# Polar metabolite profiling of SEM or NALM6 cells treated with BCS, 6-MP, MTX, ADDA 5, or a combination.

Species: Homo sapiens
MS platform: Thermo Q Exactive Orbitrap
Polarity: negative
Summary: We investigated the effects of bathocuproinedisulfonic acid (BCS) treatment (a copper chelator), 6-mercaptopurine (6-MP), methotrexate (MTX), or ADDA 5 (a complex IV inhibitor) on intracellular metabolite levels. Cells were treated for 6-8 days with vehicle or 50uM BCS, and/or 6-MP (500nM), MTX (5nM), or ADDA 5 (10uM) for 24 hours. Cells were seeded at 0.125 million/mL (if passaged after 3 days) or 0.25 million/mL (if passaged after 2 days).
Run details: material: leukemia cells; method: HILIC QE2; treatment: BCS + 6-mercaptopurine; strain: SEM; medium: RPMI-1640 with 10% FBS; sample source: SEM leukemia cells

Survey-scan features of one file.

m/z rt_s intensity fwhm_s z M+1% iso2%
201.003 339 5.2e6 97 - - -
106.997 339 4.9e6 4 - - -
112.988 339 3.4e6 33 - - -
258.008 339 3.2e6 13 - - -
257.967 340 1.9e7 90 - - -
394.939 340 1.7e7 14 - - -
625.951 340 2.9e6 3 - - -
257.993 341 1.8e7 8 - - -
261.996 341 8.0e6 6 - - -
215.995 341 7.9e6 98 - - -
305.970 341 5.7e6 37 - - -
245.972 341 3.8e6 6 - - -
228.997 341 3.2e6 6 - - -
188.985 341 3.2e6 10 - - -
350.976 343 7.7e7 3 1 11 -
257.873 345 5.4e6 10 - - -
276.988 345 5.9e7 3 1 9 -
153.994 345 6.4e6 9 - - -
262.989 345 4.7e6 3 - - -
243.990 345 3.3e6 3 - - -
276.988 348 4.3e7 3 - - -
321.985 348 7.2e6 3 - - -
277.996 348 7.2e6 5 - - -
278.984 348 4.4e6 3 - - -
394.758 348 4.2e6 3 1 20 -
350.976 349 5.3e7 4 1 13 8
153.994 349 6.8e6 6 - - -
106.997 349 3.2e6 10 - - -
258.088 349 2.9e6 6 - - -
276.988 352 2.6e7 3 - - -
364.991 352 6.7e6 5 - - -
335.017 352 4.5e6 4 - - -
277.996 352 4.3e6 5 - - -
245.972 352 3.5e6 3 - - -
258.095 353 2.9e6 8 - - -
350.976 354 3.5e7 3 - - -
362.993 354 4.6e6 5 - - -
89.024 354 3.1e6 10 - - -
758.970 354 2.8e6 4 - - -
275.013 355 1.4e7 6 1 15 6
181.993 355 1.3e7 10 - - -
130.089 355 3.6e6 17 - - -
191.021 355 3.0e6 6 - - -
245.016 355 2.9e6 3 - - -
350.976 358 1.6e7 3 1 13 -
396.970 361 2.8e6 4 - - -
276.988 365 1.1e7 3 - - -
260.993 365 8.7e6 4 - - -
350.976 367 9.3e6 3 1 13 8
394.965 370 6.2e8 3 1 17 8
306.985 370 1.9e8 3 1 13 9
275.013 370 2.1e7 3 - - -
276.987 370 1.7e7 3 - - -
260.992 370 9.7e6 3 1 14 9
391.033 370 6.1e6 4 - - -
269.039 370 4.8e6 3 - - -
245.016 370 3.4e6 3 - - -
245.972 370 2.9e6 4 1 9 -
129.021 371 1.9e7 4 - - -
350.976 371 8.0e6 3 1 16 10
191.021 371 6.3e6 9 - - -
111.010 371 5.9e6 4 - - -
99.009 371 4.8e6 4 - - -
147.031 371 4.1e6 4 - - -
112.990 371 3.1e6 4 - - -
85.030 371 3.1e6 3 - - -
394.965 374 1.0e9 4 1 18 8
306.985 374 2.9e8 4 1 13 9
153.998 374 1.6e8 6 1 7 4
790.941 374 6.4e7 6 1 34 23
275.013 374 4.2e7 4 1 10 1
138.003 374 2.9e7 7 1 5 3
276.987 374 2.5e7 4 1 7 9
362.993 374 1.9e7 4 1 14 -
260.992 374 1.8e7 4 1 13 7
391.033 374 1.4e7 4 1 15 4
758.970 374 1.3e7 4 1 35 19
143.000 374 9.2e6 9 1 4 -
245.016 374 7.8e6 5 1 7 5
124.000 374 6.9e6 6 1 5 -
586.993 374 5.7e6 4 1 23 9
217.021 374 4.6e6 4 1 12 -
390.037 374 3.7e6 4 - - -
87.885 374 2.9e6 4 - - -
138.987 378 2.0e7 15 - - -
394.966 380 8.0e8 3 1 18 9
275.013 380 3.3e7 3 1 13 5
362.994 380 2.6e7 3 1 14 34
391.034 380 1.2e7 3 1 12 -
586.994 380 6.2e6 3 1 31 11
409.044 380 4.9e6 3 1 19 -
335.017 380 4.6e6 3 1 14 7
555.022 380 3.8e6 3 1 22 -
390.038 380 3.4e6 3 - - -
380.986 380 3.3e6 4 - - -
367.007 380 3.0e6 3 - - -
257.982 380 1.7e8 8 1 14 8
273.977 380 3.6e6 6 1 14 -
303.975 380 3.4e6 6 - - -
129.021 381 2.5e7 9 - - -
191.021 381 1.3e7 6 - - -
173.010 381 7.6e6 10 1 7 -
111.010 381 7.4e6 9 - - -
233.031 381 5.5e6 4 1 8 -
147.031 381 5.5e6 10 - - -
143.000 383 5.6e6 9 - - -
350.976 386 4.9e6 3 1 13 6
233.031 386 2.8e6 3 - - -
143.000 387 5.4e6 6 - - -
276.987 387 5.1e6 3 - - -
758.970 389 5.4e6 6 1 35 -
245.016 389 4.3e6 3 1 10 4
257.982 393 2.3e8 4 1 14 12
138.987 393 2.7e7 6 1 6 4
229.987 393 2.1e7 4 1 12 10
228.013 393 8.7e6 4 1 12 18
110.992 393 5.8e6 7 - - -
274.000 393 5.6e6 4 - - -
335.017 393 5.2e6 6 1 16 9
277.944 393 4.6e6 4 - - -
303.975 393 4.5e6 4 1 15 9
245.972 393 4.5e6 4 1 8 -
273.977 393 4.4e6 4 1 13 8
275.980 393 3.8e6 4 - - -
306.986 395 1.1e8 4 1 13 9
153.998 395 8.9e7 6 1 6 -
395.967 395 7.0e7 3 - - -
275.013 395 5.9e7 3 1 13 4
362.993 395 2.7e7 3 1 14 65
790.941 395 2.0e7 6 1 32 21
758.970 395 1.6e7 6 1 32 17
245.016 395 9.2e6 3 1 8 4
276.987 395 8.6e6 3 1 10 8
269.039 395 8.6e6 3 1 16 4
391.033 395 8.4e6 3 1 13 3
217.021 395 6.3e6 6 1 8 -
397.963 395 5.4e6 3 1 12 -
260.993 395 5.3e6 3 1 12 10
246.024 395 3.8e6 3 1 10 -
124.000 395 3.8e6 6 - - -
555.021 395 3.5e6 3 1 19 -
394.944 395 3.1e6 3 1 7 -
394.938 395 2.9e6 3 1 8 6
409.043 395 2.9e6 3 1 15 4
257.982 403 4.2e7 3 - - -
306.986 403 3.6e7 3 - - -
275.013 403 2.7e7 6 1 12 4
758.970 403 6.9e6 9 1 33 18
245.016 403 5.4e6 3 - - -
362.993 405 1.2e7 6 - - -
129.021 405 7.6e6 6 - - -
191.021 405 5.2e6 7 1 7 -
181.993 405 4.6e6 9 - - -
153.998 409 4.9e7 4 1 6 -
275.013 409 4.4e7 4 1 13 4
395.968 409 3.7e7 6 - - -
245.016 409 8.0e6 4 1 6 3
217.021 409 5.4e6 4 - - -
276.988 409 4.8e6 4 1 12 11
269.039 409 4.3e6 4 1 14 -
335.017 409 4.0e6 4 - - -
394.955 409 3.9e6 7 - - -
391.034 409 3.9e6 4 1 12 -
260.993 409 3.5e6 4 1 11 10
257.982 411 1.7e8 4 1 13 12
306.986 411 5.8e7 4 1 13 8
396.961 411 1.9e7 6 1 14 2
229.987 411 1.4e7 4 1 11 12
364.991 411 5.9e6 4 1 15 8
273.977 411 3.8e6 4 1 11 10
228.013 411 3.7e6 3 1 13 9
245.972 411 3.5e6 4 1 5 -
275.980 411 3.2e6 4 - - -
303.975 411 2.9e6 4 1 20 -
394.966 412 2.1e8 4 - - -
394.965 416 9.1e7 3 1 17 9
362.994 416 1.3e7 3 1 15 30
257.981 417 3.3e7 3 1 13 13
306.986 417 1.8e7 4 1 12 -
129.021 417 5.0e6 6 1 5 -
138.987 417 4.0e6 6 - - -
191.021 417 3.6e6 6 1 6 -
790.941 417 3.2e6 6 - - -
245.972 417 2.9e6 3 1 7 -
138.021 417 2.9e6 18 - - -
229.987 417 2.8e6 3 1 10 10
306.986 421 2.2e7 3 1 12 9
275.013 421 2.1e7 3 1 12 4
362.993 421 9.0e6 6 1 16 37
138.003 421 4.2e6 9 1 6 -
245.016 421 3.8e6 3 - - -
394.965 422 8.2e7 6 1 18 8
257.982 423 2.7e7 4 1 13 13
129.021 424 7.0e6 10 - - -
307.989 426 2.9e6 3 - - -
395.967 430 1.4e7 3 - - -
275.013 430 7.3e6 3 1 13 -
259.984 430 2.8e6 6 - - -
257.982 433 2.1e7 6 1 15 7
364.991 434 5.6e7 9 1 17 8
75.009 438 3.9e6 6 - - -
394.965 441 1.2e8 6 - - -
257.981 441 8.5e7 6 1 14 12
306.985 441 3.1e7 6 1 12 9
153.998 441 2.5e7 15 - - -
173.010 441 1.6e7 6 1 8 1
274.000 441 1.1e7 6 1 13 -
138.987 441 1.1e7 7 1 7 -
396.961 441 9.7e6 6 1 14 2
229.987 441 6.8e6 9 1 12 8
249.062 441 4.7e6 10 1 10 -
138.021 441 4.1e6 16 1 5 -
114.057 441 3.6e6 18 1 6 -
124.000 441 3.6e6 10 1 5 -
230.011 441 3.6e6 6 1 14 8
790.941 441 3.1e6 6 - - -
115.005 442 1.7e7 10 - - -
261.062 445 1.7e7 6 - - -
390.037 445 4.1e6 6 - - -
289.029 445 3.4e6 5 1 9 3
333.019 445 3.1e6 6 1 17 103
391.033 446 1.5e7 6 1 15 3
191.021 448 6.4e7 9 1 7 1
129.021 448 4.7e7 9 1 6 1
383.047 448 1.3e7 4 1 14 3
85.030 448 3.9e6 9 - - -
99.009 448 3.1e6 7 - - -
394.965 451 1.1e8 3 1 17 8
257.982 451 8.6e7 3 1 14 12
306.986 451 3.3e7 3 1 12 8
138.987 451 1.1e7 4 1 6 -
364.991 451 8.3e6 3 - - -
229.987 451 8.1e6 3 1 12 10
274.000 451 3.2e6 3 1 14 -
105.020 454 4.9e7 4 - - -
261.062 454 2.2e7 6 1 10 2
305.032 454 7.8e6 6 1 10 -
249.062 454 2.9e6 6 - - -
219.032 455 1.6e7 10 1 6 2
171.031 455 7.8e6 10 - - -
218.036 455 3.6e6 10 - - -
190.095 455 3.2e6 10 - - -
138.987 458 8.5e6 6 - - -
350.975 458 3.4e6 3 1 13 8
257.981 461 4.9e7 6 1 14 9
394.966 464 1.2e8 6 1 17 11
306.986 464 2.7e7 6 1 15 9
260.992 464 5.2e6 3 1 10 8
257.981 466 1.4e8 4 1 14 9
138.987 466 2.5e7 6 1 7 4
152.990 466 1.9e7 6 - - -
153.998 466 1.6e7 22 1 6 5
169.993 466 1.5e7 6 - - -
229.987 466 1.4e7 4 1 12 9
350.975 466 9.2e6 4 - - -
122.993 466 4.8e6 6 - - -
110.992 466 4.4e6 6 - - -
790.941 467 5.0e6 9 1 36 20
190.037 473 2.0e7 10 1 6 -
147.031 473 5.2e6 10 1 6 -
138.021 473 4.4e6 37 1 5 -
323.062 473 4.2e6 17 - - -
257.982 475 6.1e7 3 1 13 13
138.987 475 7.2e6 6 - - -
229.987 475 5.4e6 3 - - -
130.016 480 2.8e7 15 1 4 -
129.021 480 8.6e6 7 1 5 14
88.004 480 3.7e6 7 - - -
105.020 480 3.1e6 15 - - -
103.004 482 1.4e7 6 - - -
363.038 483 1.1e7 6 1 13 3
381.049 483 4.7e6 6 1 12 -
335.043 483 5.6e7 3 1 11 2
334.047 483 1.4e7 3 - - -
365.993 483 8.2e6 4 - - -
307.048 483 4.4e6 4 - - -
362.042 483 3.0e6 6 - - -
257.981 486 2.7e7 3 1 13 12
138.987 486 3.2e6 6 - - -
363.038 488 5.3e6 9 - - -
88.004 488 3.2e6 10 - - -
335.043 489 5.2e7 13 1 11 2
334.047 489 1.3e7 10 - - -
103.004 492 4.2e7 4 - - -
201.053 494 2.6e7 12 1 8 1
365.993 494 6.8e6 22 1 15 4
173.010 494 3.7e6 38 - - -
337.059 497 1.2e7 11 1 10 3
136.035 497 4.7e6 4 - - -
336.062 498 3.2e6 10 - - -
306.052 498 1.0e7 15 - - -
245.044 498 7.6e6 10 1 7 -
307.048 499 4.1e7 15 1 10 2
135.031 500 3.3e8 12 1 5 1
163.026 500 1.8e8 10 1 6 1
165.042 500 8.9e7 12 1 5 1
103.004 500 7.4e7 7 - - -
197.988 500 2.4e7 23 - - -
309.064 500 1.6e7 11 1 10 2
75.009 500 4.6e6 12 - - -
211.002 500 4.5e6 10 1 6 -
308.067 500 4.0e6 10 - - -
327.057 500 3.6e6 13 1 16 1
320.998 501 3.4e6 11 1 9 20
279.053 501 5.2e7 12 - - -
278.057 501 1.3e7 12 - - -
280.056 504 4.3e6 12 - - -
129.021 505 5.9e6 6 - - -
309.046 508 6.2e6 7 1 11 -
87.009 511 1.4e7 6 - - -
190.037 511 9.7e6 16 1 6 -
289.037 511 3.0e6 7 1 13 -
99.009 513 4.6e6 7 - - -
317.033 514 3.0e6 7 1 19 1
144.008 514 3.2e6 13 - - -
299.022 515 5.5e6 6 1 9 1
145.016 516 1.4e9 15 1 6 1
115.005 516 4.9e7 15 1 5 1
291.036 516 2.1e7 12 1 10 2
71.014 516 8.6e6 12 - - -
337.042 516 8.4e6 12 1 13 4
345.028 516 5.8e6 7 1 10 -
363.038 516 5.0e6 13 1 16 3
180.992 516 4.8e6 15 - - -
191.021 517 3.4e7 16 1 8 -
143.000 519 3.5e6 22 - - -
391.033 520 1.2e7 8 1 13 4
390.037 520 3.1e6 8 - - -
129.021 520 2.5e7 18 1 6 -
383.047 521 4.8e6 9 1 14 5
201.053 524 7.7e6 13 1 8 -
226.997 524 3.0e6 13 1 7 32
365.054 526 7.7e6 10 1 12 3
231.063 526 5.0e6 11 1 9 -
161.010 527 3.9e6 18 - - -
165.042 530 1.8e8 12 1 6 1
339.074 530 3.7e7 11 1 11 3
338.078 530 9.2e6 10 - - -
195.052 530 2.9e6 10 1 7 5
309.064 530 2.9e6 16 - - -
371.020 532 3.3e6 18 1 17 6
265.057 537 9.2e6 13 1 10 -
169.015 539 4.1e6 15 1 8 -
245.031 544 3.1e6 15 1 11 -
375.038 548 8.2e6 6 1 12 2
101.025 548 7.8e6 15 1 4 -
119.036 548 4.6e6 15 1 6 10
145.063 551 1.4e7 15 1 5 -
71.014 551 3.7e6 6 - - -
175.019 552 6.6e7 10 - - -
175.018 552 2.5e7 6 - - -
124.009 552 1.5e7 12 - - -
394.966 555 1.3e8 3 1 17 8
306.986 555 2.5e7 3 1 12 8
257.982 555 1.8e7 3 1 13 19
570.999 555 2.8e6 4 1 22 -
174.018 555 4.8e6 26 - - -
87.009 557 3.5e7 10 - - -
175.026 558 3.4e9 22 1 7 1
115.005 558 1.3e8 22 1 4 -
373.039 558 8.9e6 23 - - -
71.014 558 5.0e6 9 - - -
351.057 560 5.2e7 18 1 13 3
87.009 560 3.4e7 6 1 3 -
113.026 560 8.9e6 20 1 9 -
175.035 563 3.1e7 6 - - -
127.005 563 1.0e7 19 - - -
99.009 563 3.0e6 41 - - -
261.073 564 7.7e6 10 1 13 1
178.033 564 3.0e6 22 - - -
359.043 566 2.0e7 25 1 15 -
174.964 566 1.0e7 9 - - -
358.047 566 5.3e6 25 - - -
331.072 567 4.9e6 61 - - -
71.014 567 4.0e6 6 - - -
147.031 570 8.0e6 48 - - -
277.057 571 7.7e6 25 - - -
367.052 576 1.8e7 19 1 13 -
375.038 576 6.8e6 17 1 12 3
385.063 576 4.7e6 22 1 13 4
305.052 576 3.9e6 26 - - -
85.029 576 3.2e6 37 - - -
111.010 577 2.8e6 56 - - -
146.047 579 1.1e8 12 1 6 1
102.056 579 2.9e6 12 - - -
128.037 580 2.2e7 12 1 6 -
309.019 580 4.9e6 14 - - -
138.021 582 7.8e6 18 1 6 -
96.970 586 3.4e6 18 - - -
182.060 586 3.2e6 18 - - -
174.042 589 3.7e6 12 1 8 -
394.965 590 2.5e7 3 1 15 8
145.016 590 6.3e6 34 - - -
257.981 590 4.9e6 3 1 12 15
306.985 590 4.5e6 4 1 13 -
101.025 590 3.5e6 22 - - -
261.073 590 3.1e6 13 1 13 2
304.061 595 2.4e7 12 1 10 1
75.009 595 6.3e6 6 - - -
307.065 596 3.0e6 12 1 10 -
